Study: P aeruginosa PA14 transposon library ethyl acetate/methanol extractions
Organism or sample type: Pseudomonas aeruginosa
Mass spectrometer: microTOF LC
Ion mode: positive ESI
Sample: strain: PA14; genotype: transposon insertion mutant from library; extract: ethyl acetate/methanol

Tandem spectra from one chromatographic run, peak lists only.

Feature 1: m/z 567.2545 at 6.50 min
567.2551 58
390.3900 13
389.0939 8
381.0388 11
350.2334 13
339.2039 11
327.3353 10
311.2991 9
303.1323 11
296.0689 11
295.0667 32
294.0617 100
286.1762 11
283.0455 12
266.0695 10
265.9915 9
263.7094 10
238.0043 14
221.2204 10
171.0566 9
167.1691 9
124.0902 18

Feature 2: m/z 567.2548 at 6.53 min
565.4761 5
533.4896 6
313.2820 4
296.0736 4
295.0699 22
294.0601 100
292.1364 5
284.2853 8
270.1873 6
265.2482 10
263.2338 5
249.2664 4
247.2343 15
234.0777 5
191.1762 7
168.1468 4
157.1223 5
153.1134 4
139.1104 5
122.1032 5
121.1051 4
97.1051 10

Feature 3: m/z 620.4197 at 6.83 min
620.4141 100
618.4796 7
617.4578 7
616.4436 4
583.4417 10
577.3454 6
572.4243 7
472.3098 6
461.3474 5
421.7251 6
390.4030 6
378.2200 4
288.1734 5
260.1732 7
245.1075 6
239.1565 5
166.0869 7
144.0781 9

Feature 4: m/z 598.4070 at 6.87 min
598.4019 100
555.3799 7
422.1955 9
339.0979 9
333.1817 8
327.1965 9
315.2248 7
314.2071 10
314.1280 8
311.2988 7
296.1807 10
288.2052 8
286.1852 9
271.1830 8
260.1604 9
200.0695 7
192.0817 7
186.0607 7
166.0829 8
161.0807 7
146.0584 7
144.0730 11

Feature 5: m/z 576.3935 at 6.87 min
576.3851 100
573.4304 5
570.3356 4
407.2809 3
363.1618 5
347.3403 4
333.1847 3
302.1673 4
288.2052 3
286.1691 5
283.1739 3
265.1602 4
260.1604 5
235.2000 3
210.1099 6
199.0970 4
179.1189 5
177.1113 4
163.1470 4
150.9753 3
144.0778 7
89.0561 5

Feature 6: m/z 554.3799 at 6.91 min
554.3719 100
551.6287 9
551.4005 7
550.6198 3
509.3858 4
457.3295 4
332.2309 4
331.3253 5
330.2008 4
229.1683 5
213.1046 4
194.0832 6
175.0643 6
174.0705 4
167.1028 4
166.0827 6
144.0776 7
131.0727 5

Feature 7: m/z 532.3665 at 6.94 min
532.3591 100
530.4274 5
529.9822 3
529.3751 6
512.5428 8
469.3500 7
459.2687 9
406.2405 5
388.2272 6
378.2200 5
377.2388 6
283.1638 6
274.2045 5
259.1749 7
229.1594 6
160.0279 10
101.0980 9
89.0535 8

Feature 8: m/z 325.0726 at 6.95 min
303.2880 9
281.2043 9
256.2654 7
224.0930 8
213.1239 12
212.0830 6
204.0748 8
198.0824 7
190.0335 77
181.0353 9
180.0530 14
178.0205 7
174.0457 8
172.0428 100
146.0277 23
121.0980 8
115.0248 7
113.0306 10
100.0242 8
95.0703 8
88.0219 10
81.0727 9

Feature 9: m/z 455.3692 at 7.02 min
455.3682 100
453.3461 6
420.2599 9
383.3692 8
351.2721 8
341.3322 6
311.0855 7
301.1381 9
289.1044 6
258.1802 11
251.1313 9
229.2074 6
217.1814 10
205.1962 7
146.0663 6

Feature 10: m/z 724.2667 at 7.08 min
687.2299 3
686.2360 4
685.4474 3
685.2307 58
684.2381 38
683.2314 100
669.1940 4
668.1926 5
667.1987 15
627.1683 5
493.1481 3
433.1147 3
415.1093 8
401.0731 4
399.0776 6
377.0598 3
361.0399 7
359.0481 4
351.0454 3
333.0391 4
286.1966 3
273.1852 3

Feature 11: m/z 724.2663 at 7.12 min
722.3519 4
721.4821 3
686.2315 10
685.2339 39
684.2399 28
683.2332 100
667.2040 14
629.1707 4
627.1609 5
611.1369 4
551.3770 2
433.1181 5
417.1108 5
415.1155 6
413.2669 3
401.0663 4
361.0476 6
359.0440 7
333.0367 5
297.2021 2
255.1676 2
223.0539 2

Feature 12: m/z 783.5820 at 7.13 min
779.5751 10
500.3212 5
414.2729 34
413.2679 81
406.3429 7
394.2955 30
393.2960 100
392.2756 7
391.2990 6
389.3454 7
367.2981 8
333.9883 6
332.0806 11
302.2230 5
260.1606 13
241.1812 6
189.0112 6
165.1397 6
164.1419 6
162.1229 7
146.9690 8
83.0879 6
